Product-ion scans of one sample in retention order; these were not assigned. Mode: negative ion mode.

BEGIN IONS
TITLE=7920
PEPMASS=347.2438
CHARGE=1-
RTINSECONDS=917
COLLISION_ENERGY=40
58.9410 222
59.0141 999
68.0492 252
70.0259 237
302.2986 773
331.3131 269
END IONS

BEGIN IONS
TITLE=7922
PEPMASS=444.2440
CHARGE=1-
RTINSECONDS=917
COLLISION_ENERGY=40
56.9134 37
81.9781 40
146.8096 40
302.2783 58
306.2674 48
444.2449 999
END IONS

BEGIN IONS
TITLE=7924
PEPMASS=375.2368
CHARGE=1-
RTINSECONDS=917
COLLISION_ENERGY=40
63.8902 67
130.0181 178
131.0141 999
197.8750 61
302.2879 135
END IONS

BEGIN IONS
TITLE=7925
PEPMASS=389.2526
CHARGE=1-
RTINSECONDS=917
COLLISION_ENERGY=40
105.0173 290
116.9285 193
132.1343 104
133.8282 97
144.0329 124
145.0297 999
163.9131 105
283.2650 163
297.3582 104
306.8797 146
345.1414 170
359.1642 107
END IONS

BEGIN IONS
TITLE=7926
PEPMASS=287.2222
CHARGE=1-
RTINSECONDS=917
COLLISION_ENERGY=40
150.9556 785
218.0539 809
280.7634 999
END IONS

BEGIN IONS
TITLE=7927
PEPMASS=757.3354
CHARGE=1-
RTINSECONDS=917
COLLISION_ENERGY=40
53.9211 196
80.0198 225
91.9835 183
99.9312 196
115.9211 999
130.9445 270
302.2816 246
388.0984 234
END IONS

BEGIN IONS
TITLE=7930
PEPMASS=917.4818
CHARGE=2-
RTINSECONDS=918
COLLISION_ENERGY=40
126.0563 51
136.0409 9
138.0561 22
140.0732 10
142.0514 33
150.0564 16
154.0520 36
168.0675 20
170.0462 19
171.6526 8
192.9313 8
194.0452 8
229.3631 12
229.4891 14
274.4373 7
290.0887 204
291.0920 16
302.3000 10
308.2972 12
464.3892 9
581.1823 22
888.6383 12
895.4847 15
917.4816 999
1004.9021 8
1253.7660 13
1544.8718 143
1545.8687 102
END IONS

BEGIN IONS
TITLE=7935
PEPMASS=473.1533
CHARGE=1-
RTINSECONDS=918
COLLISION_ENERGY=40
139.9889 75
220.7587 76
228.9296 394
258.2348 79
302.2926 202
423.1169 198
425.0991 103
455.1450 141
459.1435 91
473.1539 999
END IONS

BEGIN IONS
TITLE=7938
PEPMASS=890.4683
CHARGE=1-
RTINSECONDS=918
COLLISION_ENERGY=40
78.9594 999
78.9728 252
97.0501 259
99.9265 330
104.0406 217
195.8708 228
196.8950 361
225.9145 281
283.2663 560
546.2295 299
595.7001 293
END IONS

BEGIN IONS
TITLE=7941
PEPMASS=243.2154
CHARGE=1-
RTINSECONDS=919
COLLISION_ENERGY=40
89.0432 19
103.8745 15
127.0957 14
140.9313 20
141.9290 83
142.9253 226
151.1137 14
154.8036 16
159.0723 16
199.8528 18
206.0574 16
227.1844 119
243.2155 999
END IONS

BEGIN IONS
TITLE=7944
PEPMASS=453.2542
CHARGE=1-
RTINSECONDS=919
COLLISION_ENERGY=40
51.1561 48
52.3858 37
59.0141 999
74.5397 41
75.1433 40
107.1894 46
135.5992 41
302.2831 148
393.2329 183
END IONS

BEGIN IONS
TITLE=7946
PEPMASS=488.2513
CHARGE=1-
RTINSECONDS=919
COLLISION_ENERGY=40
130.0176 581
131.0141 479
193.9569 201
302.2865 609
470.2375 249
488.2487 999
END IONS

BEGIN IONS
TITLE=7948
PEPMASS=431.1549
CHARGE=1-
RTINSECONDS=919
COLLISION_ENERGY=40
88.9384 122
116.9290 999
142.9255 629
151.0755 123
160.9360 790
186.9743 126
283.2658 354
302.2806 158
343.1412 184
387.1471 233
431.1548 410
END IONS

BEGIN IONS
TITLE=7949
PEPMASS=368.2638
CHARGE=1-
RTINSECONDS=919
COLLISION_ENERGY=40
51.1665 325
51.1698 385
53.1208 296
56.3076 342
61.9884 999
66.1319 348
101.1437 374
130.8747 354
187.4659 376
205.3926 330
END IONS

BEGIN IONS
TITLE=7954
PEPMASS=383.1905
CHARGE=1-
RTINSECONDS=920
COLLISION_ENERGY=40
59.0140 91
99.9262 493
100.9339 28
115.9212 254
116.9289 786
134.9235 25
140.9273 23
269.1802 26
280.2935 24
302.2895 36
365.1427 26
383.1913 999
END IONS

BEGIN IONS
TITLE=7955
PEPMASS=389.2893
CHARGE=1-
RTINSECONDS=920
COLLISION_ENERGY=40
92.9993 155
105.0174 999
145.0291 579
278.2600 148
283.2654 603
291.7025 134
END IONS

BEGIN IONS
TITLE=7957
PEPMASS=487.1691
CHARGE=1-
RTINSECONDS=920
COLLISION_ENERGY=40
248.9434 100
284.9380 152
345.1469 91
367.2755 118
427.0257 99
455.1444 226
473.1519 127
487.1674 999
END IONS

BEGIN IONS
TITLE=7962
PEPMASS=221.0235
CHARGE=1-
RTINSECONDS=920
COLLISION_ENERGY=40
87.0068 44
89.0024 100
146.9296 24
221.0239 999
END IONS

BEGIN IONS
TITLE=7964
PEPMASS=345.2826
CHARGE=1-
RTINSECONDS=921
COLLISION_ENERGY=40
136.8391 742
141.0602 772
142.9259 817
215.9288 894
302.2893 999
304.8767 972
345.2847 895
END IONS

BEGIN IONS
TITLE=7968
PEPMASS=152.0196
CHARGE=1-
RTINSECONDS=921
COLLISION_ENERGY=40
60.0821 44
93.9603 40
132.0132 999
133.0097 437
152.0195 173
END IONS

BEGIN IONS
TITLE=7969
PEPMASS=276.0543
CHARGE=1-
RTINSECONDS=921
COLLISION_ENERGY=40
67.0522 232
130.0180 629
131.0146 999
145.0300 459
232.0466 320
276.0536 304
END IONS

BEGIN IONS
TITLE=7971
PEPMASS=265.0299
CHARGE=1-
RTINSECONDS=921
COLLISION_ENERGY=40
63.9319 90
96.9603 235
131.0153 131
133.0097 999
151.8163 93
221.0246 287
265.0304 283
END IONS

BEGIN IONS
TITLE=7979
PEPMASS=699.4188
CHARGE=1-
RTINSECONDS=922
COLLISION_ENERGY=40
281.2462 539
363.1504 704
395.1743 749
423.1137 761
455.1363 999
639.3997 712
END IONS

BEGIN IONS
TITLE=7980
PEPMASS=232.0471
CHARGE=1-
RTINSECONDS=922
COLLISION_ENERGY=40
59.0141 462
142.9258 208
143.9254 146
179.8914 100
196.8638 125
232.0472 999
END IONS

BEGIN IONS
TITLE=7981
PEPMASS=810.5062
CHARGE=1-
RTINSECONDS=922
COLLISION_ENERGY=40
78.9591 413
172.9629 239
283.2670 290
302.3044 999
303.2350 755
327.0680 209
327.2338 847
337.2433 235
373.8418 218
385.4334 238
598.2333 272
END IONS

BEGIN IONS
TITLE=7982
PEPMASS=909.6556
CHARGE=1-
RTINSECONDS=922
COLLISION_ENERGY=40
210.9573 93
233.8500 80
283.2630 144
296.9739 73
343.1526 89
363.1489 348
381.1597 999
418.8597 86
443.4637 110
484.1908 86
519.0398 86
625.3831 819
END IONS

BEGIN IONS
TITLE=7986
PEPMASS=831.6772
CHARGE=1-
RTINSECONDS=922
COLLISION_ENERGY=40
283.2651 999
302.3034 39
303.1798 13
547.4089 16
END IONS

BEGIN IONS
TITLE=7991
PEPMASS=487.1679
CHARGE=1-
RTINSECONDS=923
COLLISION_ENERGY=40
103.9404 104
242.9461 178
245.9456 128
284.9387 126
296.2020 111
302.2706 228
302.3098 201
423.1176 153
455.1430 272
487.1675 999
END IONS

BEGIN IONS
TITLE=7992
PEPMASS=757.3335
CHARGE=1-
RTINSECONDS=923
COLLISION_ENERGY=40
73.0826 101
115.9210 999
130.9445 318
302.2792 381
319.9314 124
439.1097 107
586.0437 120
677.0469 109
END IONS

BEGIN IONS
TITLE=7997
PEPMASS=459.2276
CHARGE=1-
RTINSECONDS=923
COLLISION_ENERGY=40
59.0141 704
101.0065 139
214.9154 223
283.2646 999
376.0205 132
END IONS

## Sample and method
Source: Mus musculus
Instrument: Thermo Q Exactive HF hybrid Orbitrap
Study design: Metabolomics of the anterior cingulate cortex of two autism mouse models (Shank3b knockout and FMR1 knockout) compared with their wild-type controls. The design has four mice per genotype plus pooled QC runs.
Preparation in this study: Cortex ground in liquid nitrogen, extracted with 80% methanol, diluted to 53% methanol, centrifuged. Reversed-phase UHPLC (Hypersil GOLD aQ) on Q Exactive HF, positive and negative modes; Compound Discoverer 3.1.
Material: anterior cingulate cortex
Genotype: Shank3b knockout
Sample: treatment: KO; sample source: Anterior Cingulate Cortex
Data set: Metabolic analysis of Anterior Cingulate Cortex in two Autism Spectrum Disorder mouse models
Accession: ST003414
